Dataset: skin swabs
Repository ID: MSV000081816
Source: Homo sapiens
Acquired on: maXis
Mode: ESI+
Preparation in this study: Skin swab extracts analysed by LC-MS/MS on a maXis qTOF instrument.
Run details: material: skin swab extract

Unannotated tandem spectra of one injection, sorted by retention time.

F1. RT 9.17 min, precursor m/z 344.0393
major: 228.120
moderate: 229.118 255.213 256.951 322.902

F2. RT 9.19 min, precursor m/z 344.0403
major: 228.120
moderate: 131.932 139.112 227.127
minor: 97.125 152.066 342.291

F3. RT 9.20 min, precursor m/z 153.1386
major: 153.140
moderate: 152.078 153.088

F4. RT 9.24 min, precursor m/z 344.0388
major: 228.122
moderate: 174.953 270.153 284.990 305.142 342.280
minor: 228.804 284.296

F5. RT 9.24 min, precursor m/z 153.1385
major: 153.139
moderate: 113.049

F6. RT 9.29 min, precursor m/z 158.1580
major: 158.154
moderate: 90.976 145.974

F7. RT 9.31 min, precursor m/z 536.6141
major: 536.610
moderate: 282.276
minor: 97.123 221.171 228.118 262.858 269.995 281.295 283.250 283.287 284.100 284.328 286.014 298.342 299.061 299.261 299.303 299.347 300.320 363.786 408.786 421.226 453.784 477.268 489.808 499.275 533.432 534.380

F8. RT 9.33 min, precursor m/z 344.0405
major: 228.121
moderate: 190.023 228.095 229.120 238.054 304.980 342.182
minor: 240.234 244.088 342.290

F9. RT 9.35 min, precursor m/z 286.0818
major: 228.124
moderate: 80.948 210.115
minor: 125.133 199.086 229.123 239.208 284.079 284.288

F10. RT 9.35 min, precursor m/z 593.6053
major: 310.310 327.333 593.603
moderate: 228.113 309.331 311.313
minor: 123.119 133.086 343.327 355.108 355.366 447.356 510.288 515.504 536.574 545.396 550.978 556.423 576.550 578.414 591.521 592.095

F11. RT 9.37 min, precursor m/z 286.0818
major: 228.120
moderate: 228.164 245.875 286.082
minor: 80.948 223.203 256.183

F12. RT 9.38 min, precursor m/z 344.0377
major: 228.121
moderate: 97.102 161.062 229.125 240.073
minor: 240.109 307.050

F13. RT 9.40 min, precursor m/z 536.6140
major: 536.610
moderate: 282.282
minor: 228.118 258.965 262.247 271.799 274.116 281.288 283.286 286.083 298.350 299.308 300.294 361.875 379.778 403.998 426.795 449.321 477.397 481.157 487.724 493.995 494.077 498.975 507.799 520.496 531.283 534.196

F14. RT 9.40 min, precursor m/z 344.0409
major: 228.120
moderate: 224.933 229.131 233.875 241.236 290.139 325.248 342.276

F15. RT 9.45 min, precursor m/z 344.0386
major: 228.120
moderate: 140.042 180.869 229.137 235.177 287.150 315.863
minor: 163.067

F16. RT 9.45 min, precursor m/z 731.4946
major: 687.437 731.493
moderate: 99.080 108.092 116.079 117.091 159.039 175.134 215.142 228.122 229.121 234.014 272.192 436.331 440.174 446.793 472.084 551.327 647.997 667.540 681.112 686.445 688.441 698.395 698.989 699.486 727.960 729.636

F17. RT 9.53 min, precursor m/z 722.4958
major: 87.084 117.091 186.122 383.138 495.257 663.453 665.473 685.433 720.498
moderate: 158.116 190.058 245.140 269.173 271.106 285.277 327.079 364.170 496.266 521.367 551.321 607.404 609.368 664.395 674.597 692.795 698.496 720.158 722.504

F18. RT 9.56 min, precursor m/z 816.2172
major: 239.094 299.058 355.066 356.072 359.025
moderate: 158.088 221.081 225.036 228.119 278.985 281.051 281.198 309.021 326.029 346.974 357.064 360.025 415.037 429.091 504.061 521.112 534.030 550.634 564.373 565.444 698.483 760.497 812.603

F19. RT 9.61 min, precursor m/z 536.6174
major: 281.295 282.277 298.351 494.800
moderate: 183.205 207.028 208.096 212.135 214.020 217.806 231.892 245.796 262.875 273.798 282.310 285.336 363.778 376.321 381.795 408.789 410.025 449.112 500.321 504.191 533.442 534.382 534.469 534.513

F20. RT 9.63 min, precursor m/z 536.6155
major: 536.613
moderate: 282.284
minor: 96.930 215.111 228.119 236.874 246.810 254.842 272.109 283.052 283.290 290.808 299.351 379.154 437.247 460.246 465.773 489.821 494.827 534.447

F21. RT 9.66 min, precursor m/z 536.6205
major: 536.613
moderate: 281.299 282.278 298.343
minor: 185.030 199.208 228.116 229.130 237.001 267.000 281.048 282.310 284.331 299.302 330.841 339.051 363.794 364.783 365.041 397.242 404.806 408.789 453.804 477.406 477.432 518.282 533.337 534.352

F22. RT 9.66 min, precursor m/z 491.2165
major: 228.122 286.076
moderate: 100.120 106.964 183.205 201.108 229.123 274.792 277.183 278.220 287.087 288.083 289.080 293.035 296.330 407.937 411.964 418.138 425.256 488.270 488.349 489.361
minor: 412.952

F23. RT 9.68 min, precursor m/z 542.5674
major: 542.563
moderate: 228.118 421.249 539.566 540.532
minor: 175.014 182.056 187.058 290.257 290.286 291.296 298.045 299.174 299.345 339.123 340.998 342.008 350.986 371.094 373.971 418.090 519.961 538.627 539.356

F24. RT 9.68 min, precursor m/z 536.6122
major: 536.610
moderate: 282.278 284.334
minor: 215.865 223.082 228.121 256.799 274.809 283.304 285.290 291.196 298.357 311.079 319.797 333.234 335.009 336.795 408.778 452.185 471.996 475.917 478.304 478.423 480.021 519.469 519.938 533.330 534.585

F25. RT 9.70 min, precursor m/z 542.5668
major: 542.565
moderate: 228.124 377.073
minor: 282.300 290.290 291.289 294.310 298.348 299.349 320.014 339.190 340.011 355.414 385.223 413.765 436.167 487.371 498.125 539.054 539.476

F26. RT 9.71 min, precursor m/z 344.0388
major: 228.121
moderate: 241.237 328.203
minor: 203.141 228.884 229.124 282.145

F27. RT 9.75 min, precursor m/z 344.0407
major: 228.121
moderate: 226.100 301.150
minor: 177.071 269.074 325.001 327.201 342.277

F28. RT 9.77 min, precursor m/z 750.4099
major: 709.380 710.384 711.379 750.406
moderate: 693.345 695.345 712.388
minor: 331.144 471.147 487.184 631.427 653.312 694.350 696.353

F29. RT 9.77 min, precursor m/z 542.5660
major: 542.566
moderate: 228.113
minor: 82.944 284.275 290.274 324.013 335.988 341.191 357.146 418.242 460.016 460.987 506.983 507.080 532.787 539.624 540.609

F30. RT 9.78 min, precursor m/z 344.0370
major: 228.122
moderate: 229.124 230.130 342.213
minor: 183.059 298.156 301.151 301.187
